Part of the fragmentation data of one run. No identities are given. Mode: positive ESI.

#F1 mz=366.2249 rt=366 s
strong (>30%): 366.225
medium (5-30%): 291.192 309.203
weak (<5%): 310.213

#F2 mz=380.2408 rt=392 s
strong (>30%): 380.239
medium (5-30%): 305.207 323.215

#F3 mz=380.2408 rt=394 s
strong (>30%): 380.240
medium (5-30%): 305.209 323.219
weak (<5%): 324.221

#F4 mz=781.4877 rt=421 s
strong (>30%): 410.221 411.224 428.232
medium (5-30%): 394.256 429.235 781.484
weak (<5%): 384.240 395.256 412.223 437.191

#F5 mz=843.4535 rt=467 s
strong (>30%): 292.095 529.210 530.212
medium (5-30%): 260.104 293.097 531.216
weak (<5%): 238.124 337.235

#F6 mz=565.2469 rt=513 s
strong (>30%): 565.245
weak (<5%): 506.234 507.239 537.243

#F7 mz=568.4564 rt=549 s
strong (>30%): 295.224 368.352 369.355
medium (5-30%): 102.091 123.117 296.228 311.185 311.295 394.369 568.455

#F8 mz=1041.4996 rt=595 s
strong (>30%): 521.254 522.255
medium (5-30%): 523.261
weak (<5%): 524.264

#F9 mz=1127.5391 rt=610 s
strong (>30%): 535.270 536.276
medium (5-30%): 537.274 593.274 594.280

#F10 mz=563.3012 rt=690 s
strong (>30%): 236.236 563.302
medium (5-30%): 254.247 435.253 447.217 535.295 536.279
weak (<5%): 264.268 517.260 537.300

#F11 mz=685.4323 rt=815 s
strong (>30%): 685.434

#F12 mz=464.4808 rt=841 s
strong (>30%): 464.482
medium (5-30%): 376.167
weak (<5%): 446.471

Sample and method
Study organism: Homo sapiens
Mass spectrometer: maXis
Data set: Mattress Dust
